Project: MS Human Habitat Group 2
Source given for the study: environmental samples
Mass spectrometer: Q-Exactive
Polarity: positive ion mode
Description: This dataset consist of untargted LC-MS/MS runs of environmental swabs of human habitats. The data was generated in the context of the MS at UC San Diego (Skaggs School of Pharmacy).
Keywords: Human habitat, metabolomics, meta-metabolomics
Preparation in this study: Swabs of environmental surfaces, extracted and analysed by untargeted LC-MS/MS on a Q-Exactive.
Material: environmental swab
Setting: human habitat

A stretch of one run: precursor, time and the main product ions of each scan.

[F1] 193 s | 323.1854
mz,intensity
323.1824,100
99.0444,24
109.0651,19
107.0859,19
95.0496,17
135.0804,16
125.0962,16
163.1114,16
123.0809,14
93.0704,14

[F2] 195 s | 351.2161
mz,intensity
351.2199,100
153.0909,23
99.0444,19
109.0650,12
123.0804,10
107.0858,10
125.0960,9
149.0959,9
95.0860,9
211.1356,8

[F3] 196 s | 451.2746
mz,intensity
451.2721,100
125.0960,8
107.0859,7
99.0443,7
89.0601,6
123.0806,6
93.0703,6
433.2643,6
435.2788,5
95.0861,5

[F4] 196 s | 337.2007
mz,intensity
337.1978,100
107.0493,16
95.0496,10
99.0445,9
93.0703,9
109.0652,8
95.0860,8
123.0805,8
125.0961,8
107.0857,7

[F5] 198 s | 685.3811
mz,intensity
685.3790,100
89.0601,2
81.0340,1
79.0547,1
95.0505,1
87.0452,1
83.0503,1
133.0870,1
137.0611,1
95.0867,1

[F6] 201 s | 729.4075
mz,intensity
729.4056,100
89.0603,1
95.0503,1
93.0711,1
83.0503,1
181.0518,1
79.0554,1
131.0872,1
105.0710,1
133.0871,1

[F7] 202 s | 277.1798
mz,intensity
93.0714,100
109.0664,95
105.0715,91
107.0871,88
95.0870,86
109.1028,84
121.1028,83
157.1033,82
149.0254,81
119.0858,77

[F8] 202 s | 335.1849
mz,intensity
335.1823,100
107.0858,13
125.0962,12
93.0704,11
149.0962,10
123.0805,10
99.0444,10
95.0860,10
109.0650,10
135.0804,9

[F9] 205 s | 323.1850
mz,intensity
323.1823,100
135.0805,40
99.0444,36
123.0806,32
107.0857,30
93.0704,30
109.0649,29
145.1011,27
95.0860,26
95.0496,25

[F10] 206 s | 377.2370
mz,intensity
125.0962,100
107.0857,91
99.0444,82
93.0704,76
149.0961,65
95.0496,64
95.0859,64
133.1011,63
109.0651,62
109.1015,60

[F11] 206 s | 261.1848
mz,intensity
105.0702,100
93.0703,93
107.0858,92
261.1884,89
119.0856,85
109.0651,82
147.1168,81
95.0858,77
133.1010,73
81.0704,72

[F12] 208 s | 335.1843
mz,intensity
335.1824,100
125.0961,6
109.0651,6
107.0859,6
123.0806,5
105.0701,5
93.0703,5
135.0803,5
85.0652,5
149.0964,4

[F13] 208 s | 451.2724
mz,intensity
451.2697,100
89.0602,8
107.0857,8
125.0962,7
99.0445,7
433.2601,6
93.0703,6
123.0808,6
105.0702,6
121.1013,5

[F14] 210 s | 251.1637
mz,intensity
251.1659,100
99.0444,31
93.0703,31
133.1012,30
109.1014,26
107.0858,26
247.0851,25
105.0702,24
81.0704,24
145.1012,23

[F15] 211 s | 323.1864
mz,intensity
323.1884,100
99.0444,86
135.0804,78
107.0858,74
95.0859,63
123.0806,61
93.0703,61
109.0652,57
81.0704,55
109.1015,52

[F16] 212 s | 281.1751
mz,intensity
95.0859,100
99.0444,96
281.1779,81
107.0859,80
93.0702,76
95.0494,75
81.0704,75
127.1118,74
109.0651,71
119.0856,66

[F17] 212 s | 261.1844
mz,intensity
147.1167,100
159.1166,80
119.0857,77
105.0702,69
107.0858,67
109.0650,61
145.1011,60
133.1012,57
81.0704,56
93.0703,54

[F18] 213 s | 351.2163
mz,intensity
351.2145,100
293.1745,27
99.0444,22
183.1018,18
209.1167,17
333.2064,17
107.0858,17
149.0960,16
93.0703,16
109.0649,14

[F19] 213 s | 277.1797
mz,intensity
277.1827,100
93.0703,83
107.0858,69
95.0859,65
105.0702,60
109.1014,60
109.0651,58
145.1012,56
133.1012,55
81.0705,52

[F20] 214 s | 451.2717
mz,intensity
451.2684,100
107.0857,8
335.1821,8
433.2607,8
125.0962,7
93.0704,7
109.0650,7
95.0858,6
99.0444,6
81.0705,5

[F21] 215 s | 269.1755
mz,intensity
81.0704,100
93.0703,75
269.1787,69
107.0858,65
95.0859,54
149.1323,48
159.1167,45
165.1273,45
211.0756,42
121.1014,41

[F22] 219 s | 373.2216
mz,intensity
373.2198,100
125.0961,12
95.0860,10
107.0858,10
83.0861,9
99.0445,9
230.1752,8
109.0651,7
93.0703,7
81.0705,7

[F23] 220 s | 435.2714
mz,intensity
435.2776,100
107.0858,7
377.2310,7
149.0959,6
105.0702,6
95.0859,6
93.0703,6
119.0856,5
109.1013,5
147.1165,4

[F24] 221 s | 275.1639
mz,intensity
275.1680,100
135.0804,61
107.0858,58
93.0703,53
121.0649,52
109.1014,43
145.1011,42
83.0497,42
119.0856,42
149.0959,42

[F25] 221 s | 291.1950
mz,intensity
291.1993,100
107.0857,88
125.0961,67
135.0804,62
149.0961,61
81.0704,60
95.0859,60
123.0804,54
119.0857,54
147.1168,54

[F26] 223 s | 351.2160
mz,intensity
351.2201,100
125.0962,41
99.0444,37
107.0858,29
109.0651,25
333.2061,23
209.1167,23
93.0703,22
149.0961,22
95.0859,21

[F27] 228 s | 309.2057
mz,intensity
291.2024,100
107.0857,94
99.0444,94
125.0961,90
109.1015,86
123.0805,82
93.0703,81
127.1118,76
81.0704,71
95.0859,69

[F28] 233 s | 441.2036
mz,intensity
441.2080,100
107.0859,10
125.0963,9
241.1046,8
119.0857,8
81.0704,8
93.0703,8
95.0496,7
95.0860,7
99.0444,7

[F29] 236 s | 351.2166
mz,intensity
351.2141,100
125.0962,29
95.0859,25
107.0858,25
93.0704,24
99.0446,23
145.0859,23
81.0704,22
123.0806,19
105.0702,17

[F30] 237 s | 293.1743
mz,intensity
293.1775,100
107.0858,83
99.0444,76
93.0703,63
105.0702,62
95.0860,62
81.0704,61
99.0809,60
123.0806,58
119.0856,57

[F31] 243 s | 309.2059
mz,intensity
95.0859,100
81.0704,99
291.2030,95
93.0703,86
107.0858,82
123.0805,75
125.0963,75
109.1014,75
99.0445,72
119.0857,65

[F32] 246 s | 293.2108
mz,intensity
151.1117,100
95.0496,91
95.0859,80
107.0858,78
209.1171,78
93.0703,72
277.2204,71
81.0705,66
99.0808,60
133.1012,55

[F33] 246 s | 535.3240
mz,intensity
535.3302,100
125.0963,18
107.0857,16
89.0602,15
173.0812,14
93.0704,11
123.0806,10
109.0650,9
81.0704,9
119.0857,9

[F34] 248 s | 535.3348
mz,intensity
535.3298,100
107.0860,18
125.0961,16
89.0602,15
93.0703,12
81.0704,10
95.0495,10
109.1015,10
95.0858,10
123.0806,10

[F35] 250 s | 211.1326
mz,intensity
81.0341,100
193.1223,86
149.0597,84
83.0861,60
211.1358,52
105.0339,50
95.0496,47
81.0705,42
83.0497,41
133.1012,39

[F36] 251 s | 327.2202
mz,intensity
267.1952,100
107.0858,97
95.0859,91
93.0703,83
81.0704,79
125.0961,65
293.2102,63
109.1014,62
95.0496,54
121.1013,51

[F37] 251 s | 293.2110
mz,intensity
95.0496,100
151.1117,90
93.0703,84
107.0858,82
95.0860,79
277.1478,73
165.1274,72
177.0545,64
81.0705,61
109.1014,59

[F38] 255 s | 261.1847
mz,intensity
261.1886,100
107.0858,88
159.1167,74
133.1012,71
135.0805,71
95.0860,70
105.0702,66
93.0703,65
81.0704,62
109.1014,59

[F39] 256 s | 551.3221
mz,intensity
551.3236,100
125.0963,53
107.0860,47
335.1827,45
109.0650,34
89.0603,32
99.0444,32
95.0496,32
109.1016,28
133.0857,28

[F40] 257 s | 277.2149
mz,intensity
81.0705,100
95.0859,99
171.1379,97
105.0702,96
93.0703,91
107.0858,91
109.1015,87
91.0547,84
121.1013,67
233.1326,66

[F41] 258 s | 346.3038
mz,intensity
242.2381,100
241.2353,61
240.2319,33
243.2408,15
242.2147,4
198.1851,4
241.2117,3
95.0859,2
184.1774,2

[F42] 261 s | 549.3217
mz,intensity
549.3223,100
335.1830,5
89.0603,4
107.0857,4
125.0960,4
93.0704,4
251.1248,3
99.0444,3
81.0705,3
109.0650,3

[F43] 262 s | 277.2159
mz,intensity
131.0491,100
81.0704,92
93.0703,89
95.0859,89
107.0858,84
121.1013,75
132.0570,74
135.1168,73
105.0701,72
111.0807,68

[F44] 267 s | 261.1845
mz,intensity
159.1167,100
133.1011,70
109.1014,70
107.0857,69
93.0703,61
81.0704,59
105.0702,57
145.1011,50
119.0856,47
95.0859,44

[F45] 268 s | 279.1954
mz,intensity
81.0704,100
95.0859,96
109.1014,54
279.1992,51
93.0703,38
107.0858,36
123.1170,34
121.1013,31
149.0233,29
105.0701,28

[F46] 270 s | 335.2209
mz,intensity
335.2187,100
107.0857,11
295.1325,11
125.0960,10
93.0703,9
95.0859,9
81.0704,8
121.1012,7
317.2153,7
167.1066,6

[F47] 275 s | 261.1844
mz,intensity
109.1014,100
159.1167,52
95.0859,49
105.0702,41
119.0857,39
107.0858,39
133.1011,38
145.1011,37
93.0703,34
81.0704,30

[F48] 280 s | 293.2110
mz,intensity
275.2000,100
151.1116,93
163.1116,90
93.0703,87
95.0859,85
177.1273,80
81.0704,77
99.0808,75
107.0858,70
133.1012,69

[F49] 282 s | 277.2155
mz,intensity
81.0704,100
95.0859,97
93.0703,91
107.0858,78
121.1013,78
133.1011,64
135.1168,61
109.1014,61
105.0701,57
119.0856,46

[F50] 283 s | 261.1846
mz,intensity
109.1014,100
159.1167,85
95.0859,67
133.1011,60
145.1011,54
107.0858,51
119.0856,49
81.0704,46
93.0703,44
105.0701,43

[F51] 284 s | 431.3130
mz,intensity
254.2475,100
255.2507,21
298.2736,18
299.2770,4
268.2632,4
133.0647,3

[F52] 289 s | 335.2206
mz,intensity
335.2188,100
93.0703,8
95.0860,8
107.0859,7
81.0704,7
109.1014,6
133.1010,6
121.1012,5
125.0962,5
317.2133,5

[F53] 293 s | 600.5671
mz,intensity
268.2632,100
269.2664,21
371.3265,11
125.0962,6
227.1272,5
89.0602,5
268.2361,5
230.2477,4
372.3299,4
95.0859,4

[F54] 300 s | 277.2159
mz,intensity
81.0704,100
95.0859,92
93.0703,91
133.1011,74
107.0858,72
121.1012,67
109.1014,57
135.1167,53
193.1222,49
105.0701,49

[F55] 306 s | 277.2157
mz,intensity
93.0703,100
135.1168,84
121.1013,77
107.0858,74
95.0859,72
81.0704,71
79.0548,46
109.1015,46
133.1011,40
149.1324,38

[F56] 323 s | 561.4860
mz,intensity
561.4836,100
95.0859,30
81.0704,27
109.1014,16
163.0751,13
149.0596,11
83.0860,11
97.1015,10
121.1012,10
543.4764,9

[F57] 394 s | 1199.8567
mz,intensity
1199.8564,100
115.1127,3
174.1591,3
173.1547,3
117.0921,2
966.0341,2
99.0817,2
1100.9421,1
265.2820,1
101.0977,1

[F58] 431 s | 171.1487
mz,intensity
130.0630,100
171.1517,84
89.0725,61
132.0576,44
91.0306,32
124.0887,17
126.1044,16
154.1362,15
111.0933,14
146.0732,13

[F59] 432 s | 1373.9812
mz,intensity
1373.9847,100
902.3032,7
613.7402,6
745.2365,6
910.3578,6
372.1000,6
223.0830,5

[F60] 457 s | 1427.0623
mz,intensity
173.1535,100
115.1120,73
117.0926,41
447.3518,15
101.0973,10
664.3055,9
117.0852,8
163.8649,8
134.9358,7
316.3531,7
